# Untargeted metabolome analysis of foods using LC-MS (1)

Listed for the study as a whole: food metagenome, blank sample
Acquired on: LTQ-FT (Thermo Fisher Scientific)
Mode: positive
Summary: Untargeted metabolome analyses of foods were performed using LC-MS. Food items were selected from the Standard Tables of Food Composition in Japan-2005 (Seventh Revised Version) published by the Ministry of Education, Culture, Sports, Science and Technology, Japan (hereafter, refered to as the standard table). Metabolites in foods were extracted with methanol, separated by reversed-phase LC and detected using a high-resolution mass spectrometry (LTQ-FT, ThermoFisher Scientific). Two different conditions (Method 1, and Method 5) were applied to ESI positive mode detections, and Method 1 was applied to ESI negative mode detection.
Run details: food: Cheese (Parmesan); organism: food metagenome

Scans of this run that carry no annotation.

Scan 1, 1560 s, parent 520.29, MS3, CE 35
mass, I(rel)
355.2606, 100
474.2080, 54
373.0463, 27
337.2230, 6
440.2733, 5
502.2369, 3
312.2764, 3
484.4229, 2
457.2126, 2
485.3645, 2

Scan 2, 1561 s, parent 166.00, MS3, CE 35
mass, I(rel)
119.9581, 100
148.9968, 6

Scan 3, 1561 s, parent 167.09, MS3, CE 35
mass, I(rel)
120.9684, 100
120.3425, 26
148.9551, 13
150.0083, 8
102.9684, 8

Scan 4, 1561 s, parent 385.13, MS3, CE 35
mass, I(rel)
367.2114, 100
339.0910, 52
222.0451, 15
219.9067, 15
341.0965, 7
176.0347, 4
321.1735, 3
323.2108, 3
349.0229, 2
368.1306, 2

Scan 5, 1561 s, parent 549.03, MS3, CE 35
mass, I(rel)
339.9910, 100
383.6330, 56
293.9660, 43
384.2639, 17
175.0923, 9
530.9973, 5

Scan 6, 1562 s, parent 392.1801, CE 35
mass, I(rel)
227.0614, 100
166.0878, 55
120.0628, 8
209.1283, 2

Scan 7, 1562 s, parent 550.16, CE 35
mass, I(rel)
385.1393, 100
340.0247, 2
531.9590, 1

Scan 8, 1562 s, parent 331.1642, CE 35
mass, I(rel)
165.9720, 100
167.0445, 88
227.1992, 17
119.9687, 7
242.8525, 5
199.2346, 4
148.0664, 1
254.1463, 1
288.2110, 1

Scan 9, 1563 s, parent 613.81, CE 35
mass, I(rel)
448.1092, 100
530.9218, 29
522.0538, 18
500.9185, 17
430.3753, 14
596.2922, 13
563.9852, 12
531.6041, 11
595.2105, 10
369.0489, 9

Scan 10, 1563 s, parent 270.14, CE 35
mass, I(rel)
155.9946, 100
224.1522, 53
252.0376, 47
109.9931, 6
166.0417, 3

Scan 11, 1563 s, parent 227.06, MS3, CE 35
mass, I(rel)
209.1152, 100
115.9901, 16
181.0838, 14

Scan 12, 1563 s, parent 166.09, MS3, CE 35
mass, I(rel)
119.9083, 100
149.0002, 7

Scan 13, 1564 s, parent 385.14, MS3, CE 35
mass, I(rel)
367.1608, 100
339.1109, 48
221.9862, 14
220.0125, 9
176.0603, 4
238.0567, 2
323.2530, 2
348.9813, 1
340.2490, 1

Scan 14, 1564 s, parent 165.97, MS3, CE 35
mass, I(rel)
120.1030, 100
147.8927, 3

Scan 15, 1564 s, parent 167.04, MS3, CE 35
mass, I(rel)
120.9880, 100
149.8248, 9
66.5020, 4
149.0962, 4
94.5856, 4
119.7030, 4

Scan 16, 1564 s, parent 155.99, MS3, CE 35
mass, I(rel)
110.0084, 100

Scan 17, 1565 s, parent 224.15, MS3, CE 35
mass, I(rel)
109.9982, 100
110.7994, 4

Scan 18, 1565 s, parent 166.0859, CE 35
mass, I(rel)
119.9620, 100
148.9582, 9
147.8540, 2

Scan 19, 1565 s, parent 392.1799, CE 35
mass, I(rel)
227.0225, 100
166.0566, 54
119.9683, 8
209.0157, 3

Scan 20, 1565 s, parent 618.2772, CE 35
mass, I(rel)
586.6328, 100
600.0337, 75
453.0222, 68
459.4310, 41
245.2509, 38
391.4423, 35
572.6987, 17

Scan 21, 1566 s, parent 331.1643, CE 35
mass, I(rel)
166.0869, 100
167.0632, 74
227.1111, 14
313.9129, 4
235.0640, 4
120.0651, 3
147.0782, 2

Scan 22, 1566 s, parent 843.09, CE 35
mass, I(rel)
677.3825, 100
676.2802, 88
622.2727, 48
678.3513, 43
824.1736, 28
730.2341, 23
679.0306, 23
729.0875, 20
779.1133, 18
807.4818, 16

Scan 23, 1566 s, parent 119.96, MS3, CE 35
mass, I(rel)
92.8614, 100
102.9346, 97
90.9639, 41
114.2086, 13

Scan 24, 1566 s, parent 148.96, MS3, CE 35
mass, I(rel)
130.9669, 100

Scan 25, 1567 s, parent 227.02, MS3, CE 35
mass, I(rel)
209.0668, 100
115.9588, 20
180.9841, 13

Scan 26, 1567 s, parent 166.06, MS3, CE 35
mass, I(rel)
120.0259, 100
148.8872, 7
147.8951, 3

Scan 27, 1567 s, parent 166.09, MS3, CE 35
mass, I(rel)
120.0498, 100
148.5676, 3

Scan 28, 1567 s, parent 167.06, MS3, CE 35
mass, I(rel)
120.9801, 100
148.7417, 6
149.8145, 4
119.6885, 4

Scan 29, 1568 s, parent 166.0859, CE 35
mass, I(rel)
119.9683, 100
148.8967, 10
147.7594, 1

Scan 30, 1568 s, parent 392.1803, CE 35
mass, I(rel)
227.0670, 100
166.0386, 55
119.9328, 7
209.0960, 3

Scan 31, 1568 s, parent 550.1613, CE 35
mass, I(rel)
385.1621, 100
341.0343, 3
340.1967, 2

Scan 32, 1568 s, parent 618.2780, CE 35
mass, I(rel)
452.9665, 100
595.7076, 98
552.7398, 72
573.6247, 44
583.5533, 26
391.9478, 20
519.2670, 13
599.4597, 12
371.3866, 11

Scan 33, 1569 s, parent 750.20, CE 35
mass, I(rel)
584.9780, 100
416.2710, 49
603.4621, 48
512.3998, 33

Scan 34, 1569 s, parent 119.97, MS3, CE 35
mass, I(rel)
92.9424, 100
102.9613, 44
94.1374, 9
91.2208, 2

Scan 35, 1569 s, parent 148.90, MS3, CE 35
mass, I(rel)
130.9188, 100

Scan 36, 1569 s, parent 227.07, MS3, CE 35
mass, I(rel)
209.1138, 100
116.0426, 25
181.0086, 19

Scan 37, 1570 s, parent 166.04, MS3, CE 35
mass, I(rel)
119.9515, 100
148.9975, 10
147.7413, 2

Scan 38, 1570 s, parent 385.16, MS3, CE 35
mass, I(rel)
367.1722, 100
339.2090, 42
222.0813, 12
219.9956, 12
175.9495, 4
237.9394, 3
341.1518, 2
173.8174, 1
294.2732, 1

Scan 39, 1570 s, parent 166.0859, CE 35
mass, I(rel)
119.9517, 100
148.9128, 9
147.8574, 2

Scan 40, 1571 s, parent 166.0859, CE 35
mass, I(rel)
120.9726, 100
119.9989, 16
149.9640, 11
148.8569, 2

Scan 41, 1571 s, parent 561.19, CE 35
mass, I(rel)
340.1743, 100
543.2058, 59
489.2899, 36
460.1633, 30
471.4821, 25
292.0312, 12
396.0920, 10
341.1566, 7
190.2068, 5
490.1062, 5

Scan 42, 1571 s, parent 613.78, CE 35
mass, I(rel)
447.9722, 100
447.0443, 31
403.4161, 25
430.1237, 20
376.1787, 19
531.1122, 17
411.3083, 16
406.3801, 16
484.5023, 15
449.1575, 13

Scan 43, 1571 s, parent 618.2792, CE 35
mass, I(rel)
453.1721, 100
599.9849, 85
358.0672, 60
535.4283, 53
241.8705, 43
599.1036, 32
520.1867, 19
460.8622, 18
371.3463, 17
600.7360, 16

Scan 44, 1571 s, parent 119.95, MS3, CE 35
mass, I(rel)
93.0128, 100
103.0474, 59
91.0068, 11

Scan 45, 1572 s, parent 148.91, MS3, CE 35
mass, I(rel)
130.8300, 100

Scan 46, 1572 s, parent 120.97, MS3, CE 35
mass, I(rel)
103.9991, 100
93.9211, 58
92.1358, 30
92.9701, 8

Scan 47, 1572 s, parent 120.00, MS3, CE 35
mass, I(rel)
92.9629, 100
102.9851, 21

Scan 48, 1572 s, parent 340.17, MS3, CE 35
mass, I(rel)
250.3409, 100
249.7174, 50
124.7771, 34
268.4092, 28
190.2471, 20

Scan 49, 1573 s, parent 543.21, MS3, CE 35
mass, I(rel)
340.1485, 100
309.8257, 58
453.1229, 42
370.5761, 27
249.9600, 23
233.9914, 18
471.3687, 16
483.2309, 11
357.8879, 10
405.0336, 9

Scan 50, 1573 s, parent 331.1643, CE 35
mass, I(rel)
166.0501, 100
119.9266, 4
313.2740, 2

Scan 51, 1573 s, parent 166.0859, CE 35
mass, I(rel)
120.9995, 100
120.0083, 13
150.0047, 10
148.9113, 2

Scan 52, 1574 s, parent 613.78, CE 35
mass, I(rel)
448.1838, 100
449.0398, 50
596.6586, 41
442.0868, 36
453.5096, 27
446.7584, 24
592.9404, 16
387.0693, 14
571.2813, 13
411.4910, 11

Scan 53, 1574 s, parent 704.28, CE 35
mass, I(rel)
538.9839, 100
658.4545, 36
647.2015, 35
568.5127, 30
660.2645, 27
598.5391, 23
686.2325, 23
520.9331, 21
478.2092, 20
350.1844, 20

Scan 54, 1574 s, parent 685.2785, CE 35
mass, I(rel)
521.2925, 100
520.2795, 50
570.4777, 4
603.3347, 2

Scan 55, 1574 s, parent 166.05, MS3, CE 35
mass, I(rel)
120.0267, 100
148.9543, 9

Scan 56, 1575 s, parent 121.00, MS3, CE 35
mass, I(rel)
93.8075, 100
104.0408, 96

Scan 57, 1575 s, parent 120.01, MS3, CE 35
mass, I(rel)
102.9182, 100
93.1493, 86

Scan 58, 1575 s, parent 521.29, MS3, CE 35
mass, I(rel)
356.2188, 100
475.4504, 58
355.1779, 30
374.1071, 12
474.7294, 7
441.2346, 4
338.3187, 3
294.3312, 2
323.1757, 2

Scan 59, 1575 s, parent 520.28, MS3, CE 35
mass, I(rel)
355.1518, 100
474.4927, 68
372.9982, 26
428.0043, 7
441.5544, 5
475.2321, 4
337.2952, 4

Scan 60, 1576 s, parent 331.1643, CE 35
mass, I(rel)
165.9969, 100
119.9953, 5
313.2266, 2
